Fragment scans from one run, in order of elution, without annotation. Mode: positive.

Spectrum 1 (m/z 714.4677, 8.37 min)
mass | relative abundance
81.037 | 1.3
99.086 | 1.8
103.044 | 1.3
115.081 | 1.5
117.097 | 5.6
147.071 | 1.6
157.108 | 2.3
157.128 | 1.8
175.138 | 5.2
186.129 | 3.3
233.179 | 2.3
313.202 | 1.9
331.213 | 1.3
361.184 | 1.7
389.254 | 2.7
419.227 | 2.4
447.294 | 2.3
477.272 | 2.5
505.335 | 1.4
535.315 | 1.9
593.351 | 3.1
651.395 | 2.8
652.393 | 1.1
685.465 | 1.1
685.967 | 1.2
709.437 | 2.9
710.444 | 1.1
714.467 | 100.0

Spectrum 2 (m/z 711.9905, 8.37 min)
mass | relative abundance
81.039 | 21.5
87.049 | 33.8
99.086 | 26.4
103.045 | 27.7
108.091 | 28.0
115.080 | 27.3
117.096 | 100.0
157.110 | 41.0
157.127 | 39.6
175.139 | 96.6
186.128 | 28.2
205.111 | 21.7
233.178 | 45.0
313.196 | 26.3
331.210 | 22.8
361.186 | 38.8
389.254 | 43.5
419.227 | 28.5
447.295 | 32.8
477.267 | 30.1
505.334 | 26.0
535.314 | 39.1
593.357 | 32.2
651.395 | 41.4
685.467 | 22.9
708.473 | 21.2
709.442 | 53.7
710.436 | 27.1

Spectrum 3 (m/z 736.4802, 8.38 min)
mass | relative abundance
87.050 | 2.5
99.086 | 2.7
103.045 | 2.6
115.081 | 2.3
117.095 | 8.3
131.075 | 1.7
133.092 | 2.0
157.108 | 4.6
157.126 | 2.8
175.138 | 6.6
186.129 | 3.2
233.179 | 3.5
255.163 | 2.1
291.220 | 2.3
313.204 | 2.1
331.214 | 1.9
347.172 | 1.8
389.254 | 3.9
405.213 | 3.1
447.297 | 3.0
463.260 | 2.0
505.334 | 1.7
521.299 | 2.8
563.378 | 1.6
579.339 | 3.5
637.374 | 3.8
695.421 | 3.1
736.481 | 100.0

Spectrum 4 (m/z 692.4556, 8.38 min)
mass | relative abundance
81.037 | 1.6
87.050 | 1.2
99.087 | 1.4
103.045 | 1.8
117.096 | 5.6
161.085 | 1.2
175.137 | 3.9
179.103 | 1.5
186.129 | 2.6
233.177 | 2.6
255.158 | 1.3
313.204 | 1.7
317.160 | 1.1
331.214 | 1.6
371.243 | 1.2
375.204 | 2.4
389.254 | 2.5
433.242 | 2.5
447.294 | 2.1
491.283 | 2.1
492.283 | 1.3
505.334 | 1.2
549.328 | 2.9
607.371 | 2.8
663.447 | 1.1
663.951 | 1.1
665.409 | 2.0
692.453 | 100.0

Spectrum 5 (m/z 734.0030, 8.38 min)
mass | relative abundance
87.048 | 22.9
99.084 | 20.9
103.044 | 26.0
108.091 | 19.0
115.080 | 25.7
117.096 | 86.6
157.126 | 27.6
175.138 | 56.3
186.127 | 19.5
215.147 | 12.6
233.179 | 30.2
313.204 | 16.3
331.213 | 13.5
347.172 | 13.4
389.253 | 21.3
405.215 | 21.1
447.295 | 28.4
463.256 | 14.1
505.338 | 13.3
521.300 | 15.3
563.374 | 12.1
579.340 | 16.9
637.383 | 13.9
695.417 | 15.5
729.992 | 17.7
730.491 | 100.0
730.991 | 47.8
731.497 | 14.1

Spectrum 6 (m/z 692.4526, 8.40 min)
mass | relative abundance
99.085 | 1.0
103.044 | 1.9
115.081 | 1.5
117.096 | 4.4
157.108 | 2.4
157.124 | 2.0
161.086 | 0.9
175.137 | 4.5
177.119 | 0.8
186.129 | 2.1
233.177 | 2.4
255.162 | 1.0
313.202 | 1.8
317.162 | 1.0
331.213 | 1.3
375.202 | 2.0
389.254 | 2.4
433.243 | 2.8
447.292 | 2.7
491.285 | 2.5
505.339 | 1.2
549.327 | 2.4
607.367 | 2.9
608.370 | 0.9
663.454 | 1.7
665.415 | 2.9
666.412 | 1.2
692.453 | 100.0

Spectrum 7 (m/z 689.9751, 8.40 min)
mass | relative abundance
87.050 | 18.9
99.084 | 19.6
103.043 | 43.5
115.079 | 17.3
117.096 | 100.0
137.112 | 16.8
157.109 | 34.4
157.123 | 32.1
175.137 | 79.6
233.178 | 47.5
313.203 | 32.7
317.159 | 18.4
331.212 | 30.5
375.200 | 32.3
389.255 | 52.5
433.241 | 36.7
447.289 | 43.0
491.281 | 40.8
505.344 | 21.5
545.371 | 16.9
549.327 | 43.9
550.329 | 19.2
563.375 | 20.8
607.366 | 38.0
663.451 | 27.7
663.955 | 27.1
665.411 | 39.5
686.461 | 19.5

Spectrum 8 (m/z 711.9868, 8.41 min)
mass | relative abundance
99.085 | 20.2
103.044 | 40.0
115.080 | 36.5
117.096 | 100.0
147.070 | 25.9
157.109 | 53.1
175.137 | 76.0
186.129 | 36.1
205.110 | 19.6
233.178 | 52.7
291.218 | 23.0
331.214 | 22.6
361.185 | 33.0
389.254 | 38.4
419.227 | 28.5
447.297 | 25.7
477.267 | 21.5
535.310 | 38.0
563.374 | 18.9
593.348 | 27.4
651.391 | 36.6
708.482 | 91.3
708.789 | 80.6
708.980 | 31.8
709.128 | 60.1
709.458 | 66.3
709.797 | 19.4
710.448 | 16.6

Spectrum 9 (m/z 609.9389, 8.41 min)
mass | relative abundance
81.037 | 11.3
87.049 | 13.1
95.091 | 12.2
115.081 | 14.5
117.096 | 52.2
123.120 | 10.9
133.090 | 15.1
135.122 | 23.3
161.136 | 11.9
175.137 | 38.5
191.182 | 12.1
233.177 | 19.1
243.213 | 12.6
257.228 | 14.4
285.261 | 20.7
313.203 | 24.8
331.211 | 18.6
369.355 | 100.0
370.356 | 26.3
371.245 | 12.7
389.256 | 37.5
447.294 | 32.9
448.289 | 11.5
505.334 | 24.4
506.343 | 11.4
563.376 | 21.9
606.720 | 22.2
607.051 | 17.2

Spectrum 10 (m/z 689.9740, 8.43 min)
mass | relative abundance
87.050 | 28.4
99.085 | 19.1
103.046 | 29.3
115.079 | 37.0
117.096 | 100.0
133.090 | 40.3
157.108 | 50.0
157.127 | 46.3
175.137 | 82.1
177.118 | 23.7
233.178 | 54.2
255.156 | 20.3
291.224 | 27.1
313.202 | 27.1
375.200 | 42.7
389.250 | 36.5
433.247 | 50.4
447.298 | 30.9
491.289 | 44.8
505.334 | 22.8
549.330 | 20.5
607.371 | 29.3
663.448 | 20.8
663.956 | 31.4
664.460 | 19.3
665.415 | 21.9
686.463 | 90.0
686.965 | 20.8

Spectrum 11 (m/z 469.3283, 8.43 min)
mass | relative abundance
187.040 | 100.0
188.042 | 17.0
466.538 | 4.5
469.330 | 33.3

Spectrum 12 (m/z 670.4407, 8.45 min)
mass | relative abundance
81.038 | 1.9
87.049 | 1.2
99.087 | 1.8
115.080 | 1.6
117.060 | 2.4
117.096 | 6.5
157.109 | 1.6
157.128 | 1.5
175.138 | 4.0
186.129 | 3.0
233.178 | 2.4
313.203 | 2.6
371.243 | 1.8
389.219 | 2.9
389.249 | 2.3
447.259 | 3.4
447.293 | 2.6
477.306 | 1.0
487.330 | 1.1
505.304 | 3.0
563.341 | 1.8
563.377 | 1.9
603.411 | 1.1
621.380 | 1.7
641.437 | 3.7
641.937 | 2.9
642.444 | 2.2
670.441 | 100.0

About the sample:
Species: Mus musculus
Acquired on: impact
Study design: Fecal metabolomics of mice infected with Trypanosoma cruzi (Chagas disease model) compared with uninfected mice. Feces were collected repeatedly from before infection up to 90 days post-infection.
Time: day 14 post-infection
Health: healthy
Treatment: uninfected control
Method: LC-MS C18 positive ESI, maXis Impact
Infection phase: post
Material: feces
Extract: 50% methanol
Latitude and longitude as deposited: 32.84 N, 117.26 W
